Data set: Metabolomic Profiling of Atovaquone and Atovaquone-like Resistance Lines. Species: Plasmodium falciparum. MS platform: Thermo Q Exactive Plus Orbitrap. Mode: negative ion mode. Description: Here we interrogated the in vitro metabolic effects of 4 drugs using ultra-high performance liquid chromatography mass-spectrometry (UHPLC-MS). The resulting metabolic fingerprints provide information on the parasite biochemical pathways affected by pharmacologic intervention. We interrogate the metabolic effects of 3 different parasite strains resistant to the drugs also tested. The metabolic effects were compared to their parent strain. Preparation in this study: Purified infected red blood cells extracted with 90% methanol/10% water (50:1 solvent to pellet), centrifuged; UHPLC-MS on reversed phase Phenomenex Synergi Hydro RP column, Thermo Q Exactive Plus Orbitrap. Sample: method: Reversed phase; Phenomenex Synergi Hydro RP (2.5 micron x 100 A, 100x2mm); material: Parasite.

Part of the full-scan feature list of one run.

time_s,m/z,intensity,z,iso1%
1188,336.255,7.6e4,-,-
1188,370.279,5.8e4,-,-
1188,552.438,4.9e4,-,-
1188,335.219,5.6e4,-,-
1189,352.250,2.2e5,1,23
1189,392.245,6.0e4,-,-
1189,390.261,5.4e4,-,-
1189,359.255,3.1e5,1,19
1189,391.274,3.1e5,1,21
1189,345.248,2.6e5,-,-
1189,320.223,2.5e5,1,20
1189,357.195,8.8e4,-,-
1189,439.282,7.8e4,-,-
1189,302.197,7.2e4,-,-
1189,331.216,6.4e4,-,-
1189,411.359,6.2e4,-,-
1189,403.260,5.2e4,-,-
1190,355.261,2.3e5,-,-
1190,427.318,2.1e5,1,22
1190,403.274,1.7e5,1,20
1190,480.417,7.4e4,-,-
1190,447.336,6.6e4,-,-
1190,330.208,6.0e4,-,-
1190,255.172,5.5e4,-,-
1190,433.271,5.5e4,-,-
1190,389.239,5.0e4,-,-
1192,257.166,2.0e5,-,-
1192,283.239,1.9e5,1,18
1192,644.559,5.9e4,-,-
1192,319.216,8.9e4,-,-
1192,271.192,7.8e4,-,-
1193,288.218,2.4e5,1,16
1193,266.213,1.9e5,1,18
1193,359.211,1.8e5,1,17
1193,441.297,1.6e5,1,24
1193,437.302,1.5e5,1,27
1193,525.427,1.1e5,1,37
1193,494.396,9.1e4,-,-
1193,250.181,8.9e4,-,-
1193,336.195,7.9e4,-,-
1193,367.297,5.0e4,-,-
1193,354.285,4.9e4,-,-
1193,356.264,4.8e4,-,-
1193,546.428,4.7e4,-,-
1194,484.376,2.1e5,1,25
1194,460.332,1.7e5,1,22
1194,332.245,1.7e5,-,-
1194,391.261,9.6e4,1,37
1194,363.266,6.5e4,-,-
1194,326.209,5.7e4,-,-
1194,357.240,2.3e5,1,19
1194,490.365,1.7e5,-,-
1194,474.370,7.5e4,-,-
1194,333.195,6.9e4,-,-
1194,472.412,4.6e4,-,-
1195,406.321,1.2e5,-,-
1195,403.354,5.8e4,-,-
1195,297.218,2.9e5,1,17
1195,334.179,2.2e5,-,-
1195,356.281,1.2e5,-,-
1195,336.176,8.1e4,-,-
1196,370.344,2.0e5,-,-
1196,669.554,4.9e4,-,-
1197,742.680,1.2e5,1,45
1197,416.350,7.0e4,-,-
1197,320.307,6.4e4,-,-
1197,491.869,3.0e5,-,-
1197,401.339,2.9e5,1,22
1197,316.908,2.9e5,-,-
1197,453.331,2.7e5,1,21
1197,504.890,2.6e5,-,-
1197,493.866,2.2e5,-,-
1197,252.197,2.1e5,1,16
1197,506.887,2.0e5,-,-
1197,801.209,1.9e5,1,34
1197,441.370,1.9e5,1,25
1197,427.282,1.8e5,1,22
1197,325.250,1.8e5,-,-
1197,474.879,1.8e5,-,-
1197,320.902,1.8e5,-,-
1197,439.318,1.6e5,1,22
1197,412.271,1.5e5,-,-
1197,502.893,1.4e5,-,-
1197,476.876,1.3e5,-,-
1197,489.872,1.3e5,-,-
1197,670.538,1.3e5,1,36
1197,322.202,1.1e5,-,-
1197,383.292,1.1e5,-,-
1197,560.825,9.8e4,-,-
1197,799.213,9.2e4,-,-
1197,495.863,8.8e4,-,-
1197,472.882,8.2e4,-,-
1197,703.603,8.1e4,-,-
1197,508.884,7.9e4,-,-
1197,467.314,7.0e4,-,-
1197,282.928,6.5e4,-,-
1197,417.276,6.0e4,-,-
1197,491.368,5.9e4,-,-
1197,516.926,5.6e4,-,-
1197,280.931,5.6e4,-,-
1197,562.822,5.5e4,-,-
1197,478.873,5.5e4,-,-
1197,656.026,5.4e4,-,-
1197,518.923,4.7e4,-,-
1197,727.633,4.7e4,-,-
1198,433.345,2.0e5,1,20
1198,373.263,2.0e5,1,20
1198,395.255,1.6e5,1,25
1198,254.249,1.5e5,-,-
1198,291.160,1.5e5,-,-
1198,731.420,9.4e4,1,54
1198,258.197,8.3e4,-,-
1198,407.305,7.8e4,-,-
1198,527.443,6.1e4,-,-
1198,805.203,5.4e4,-,-
1198,765.646,5.2e4,-,-
1198,743.664,5.0e4,-,-
1198,548.443,4.8e4,-,-
1198,658.023,4.7e4,-,-
1198,337.286,3.1e5,1,22
1198,328.250,2.1e5,-,-
1198,364.213,1.1e5,-,-
1198,497.396,1.0e5,-,-
1198,640.528,5.3e4,-,-
1198,374.255,4.9e4,-,-
1198,484.449,4.6e4,-,-
1199,394.308,2.6e5,1,24
1199,370.263,1.4e5,-,-
1199,671.569,1.1e5,1,36
1199,265.181,5.5e4,-,-
1199,390.248,5.2e4,-,-
1199,656.559,2.4e5,1,40
1199,255.197,6.0e4,-,-
1199,331.232,5.2e4,-,-
1199,375.260,4.8e4,-,-
1199,569.454,4.7e4,-,-
1199,304.169,4.6e4,-,-
1200,509.360,1.2e5,1,30
1200,567.438,8.6e4,-,-
1200,413.375,8.3e4,-,-
1200,442.318,7.1e4,-,-
1200,328.224,7.0e4,-,-
1200,315.229,6.4e4,-,-
1200,515.332,5.9e4,-,-
1200,369.248,5.4e4,-,-
1201,295.239,1.4e5,-,-
1201,334.287,9.2e4,-,-
1201,372.260,5.5e4,-,-
1201,350.307,5.1e4,-,-
1201,365.317,4.7e4,-,-
1201,334.216,1.4e5,-,-
1201,351.302,6.8e4,-,-
1201,298.239,6.5e4,-,-
1201,449.352,4.9e4,-,-
1202,419.105,2.6e5,1,16
1202,277.145,2.2e5,1,19
1202,463.318,1.5e5,1,26
1202,314.078,8.8e4,-,-
1202,439.274,8.5e4,-,-
1202,257.176,7.5e4,-,-
1202,331.216,7.1e4,-,-
1202,283.192,6.9e4,-,-
1202,315.076,6.4e4,-,-
1202,372.287,6.2e4,-,-
1202,361.271,2.9e5,1,22
1202,457.365,1.8e5,1,29
1202,297.201,1.7e5,-,-
1202,347.234,1.7e5,1,22
1202,321.203,1.2e5,-,-
1203,357.222,1.1e5,-,-
1204,401.258,2.6e5,1,23
1204,479.386,2.4e5,1,32
1204,333.178,2.2e5,-,-
1204,322.197,2.1e5,1,18
1204,279.208,1.9e5,1,19
1204,365.281,1.5e5,1,26
1204,359.084,1.4e5,-,-
1204,511.375,1.2e5,1,28
1204,337.227,1.0e5,-,-
1204,424.344,9.9e4,-,-
1204,335.175,7.8e4,-,-
1204,301.250,7.3e4,-,-
1204,407.292,5.9e4,-,-
1204,444.333,5.8e4,-,-
1204,349.055,5.2e4,-,-
1204,669.537,5.1e4,-,-
1204,455.277,4.9e4,-,-
1204,332.223,3.1e5,1,23
1204,288.218,2.1e5,-,-
1204,395.061,1.6e5,-,-
1204,397.058,7.6e4,-,-
1204,269.212,6.8e4,-,-
1204,433.320,6.1e4,-,-
1204,368.200,5.8e4,-,-
1204,737.617,5.4e4,-,-
1204,754.669,5.3e4,-,-
1206,296.223,2.8e5,1,17
1206,387.242,2.1e5,1,20
1206,453.297,1.5e5,1,24
1206,616.544,1.2e5,1,34
